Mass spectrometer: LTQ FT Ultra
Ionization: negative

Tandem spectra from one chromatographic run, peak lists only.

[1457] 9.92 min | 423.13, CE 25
No. Mass Abund
1 379.08 100
2 405.20 49

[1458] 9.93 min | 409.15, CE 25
No. Mass Abund
1 365.07 100
2 391.04 50

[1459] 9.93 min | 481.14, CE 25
No. Mass Abund
1 437.07 100
2 463.12 65

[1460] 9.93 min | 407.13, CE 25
No. Mass Abund
1 363.09 100

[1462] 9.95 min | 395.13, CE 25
No. Mass Abund
1 353.06 100
2 379.03 80

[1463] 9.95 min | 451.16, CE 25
No. Mass Abund
1 407.14 100
2 433.08 45

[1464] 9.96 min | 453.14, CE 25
No. Mass Abund
1 411.06 100
2 437.08 86

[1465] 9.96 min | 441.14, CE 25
No. Mass Abund
1 397.06 89
2 423.05 100

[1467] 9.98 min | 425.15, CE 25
No. Mass Abund
1 381.12 100
2 407.02 69

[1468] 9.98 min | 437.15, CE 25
No. Mass Abund
1 393.08 100
2 418.99 52

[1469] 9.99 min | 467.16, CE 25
No. Mass Abund
1 423.11 100
2 449.13 64

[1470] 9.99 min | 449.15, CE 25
No. Mass Abund
1 405.06 100

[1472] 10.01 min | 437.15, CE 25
No. Mass Abund
1 395.07 100
2 421.10 60

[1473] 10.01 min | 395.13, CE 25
No. Mass Abund
1 351.06 100
2 377.07 62

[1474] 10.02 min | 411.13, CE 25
No. Mass Abund
1 369.07 99
2 395.00 100

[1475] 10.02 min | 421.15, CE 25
No. Mass Abund
1 377.06 100

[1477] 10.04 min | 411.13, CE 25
No. Mass Abund
1 367.02 100
2 393.07 67

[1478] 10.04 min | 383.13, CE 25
No. Mass Abund
1 339.09 100
2 364.98 65

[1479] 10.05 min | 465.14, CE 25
No. Mass Abund
1 421.13 100

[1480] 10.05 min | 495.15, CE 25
No. Mass Abund
1 451.18 100

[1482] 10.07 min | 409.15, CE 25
No. Mass Abund
1 365.05 100
2 391.08 56

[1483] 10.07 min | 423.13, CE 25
No. Mass Abund
1 379.11 100
2 405.09 46

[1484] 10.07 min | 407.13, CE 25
No. Mass Abund
1 363.08 100

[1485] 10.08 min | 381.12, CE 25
No. Mass Abund
1 337.06 100
2 363.04 42

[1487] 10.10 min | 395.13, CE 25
No. Mass Abund
1 353.10 100
2 379.04 70

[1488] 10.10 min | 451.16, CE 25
No. Mass Abund
1 407.08 100
2 433.06 40

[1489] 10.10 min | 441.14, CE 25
No. Mass Abund
1 397.11 100
2 423.07 74

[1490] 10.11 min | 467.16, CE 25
No. Mass Abund
1 425.21 77
2 451.07 100

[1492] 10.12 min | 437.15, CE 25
No. Mass Abund
1 393.12 100
2 419.09 54

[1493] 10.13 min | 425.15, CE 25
No. Mass Abund
1 381.11 100
2 407.02 63

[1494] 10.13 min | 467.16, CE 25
No. Mass Abund
1 423.05 100
2 449.08 78

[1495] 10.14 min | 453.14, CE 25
No. Mass Abund
1 411.05 88
2 437.05 100

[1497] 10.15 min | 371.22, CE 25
No. Mass Abund
1 225.11 17
2 243.13 53
3 353.11 100

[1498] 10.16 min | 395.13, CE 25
No. Mass Abund
1 351.06 100
2 377.03 48

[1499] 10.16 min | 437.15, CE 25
No. Mass Abund
1 395.07 100
2 421.14 70

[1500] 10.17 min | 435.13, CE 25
No. Mass Abund
1 391.01 100

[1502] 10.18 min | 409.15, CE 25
No. Mass Abund
1 367.06 100
2 393.00 77

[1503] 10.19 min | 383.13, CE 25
No. Mass Abund
1 339.07 100
2 365.02 58

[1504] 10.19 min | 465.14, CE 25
No. Mass Abund
1 421.12 100

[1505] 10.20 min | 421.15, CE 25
No. Mass Abund
1 377.03 100

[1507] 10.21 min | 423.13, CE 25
No. Mass Abund
1 379.11 100
2 405.06 59

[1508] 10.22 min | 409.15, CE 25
No. Mass Abund
1 365.04 100
2 391.01 48

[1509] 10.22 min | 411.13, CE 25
No. Mass Abund
1 369.11 80
2 395.13 100

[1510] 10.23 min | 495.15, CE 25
No. Mass Abund
1 451.13 100

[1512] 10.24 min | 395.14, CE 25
No. Mass Abund
1 353.07 100
2 379.03 75

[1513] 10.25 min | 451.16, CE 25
No. Mass Abund
1 407.13 100
2 433.08 64

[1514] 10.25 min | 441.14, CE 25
No. Mass Abund
1 397.06 97
2 423.09 100

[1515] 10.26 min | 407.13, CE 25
No. Mass Abund
1 363.10 100

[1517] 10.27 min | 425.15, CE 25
No. Mass Abund
1 381.13 100
2 407.00 88

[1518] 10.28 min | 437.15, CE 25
No. Mass Abund
1 393.07 100
2 419.08 54

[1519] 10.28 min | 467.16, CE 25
No. Mass Abund
1 423.10 100
2 449.07 70
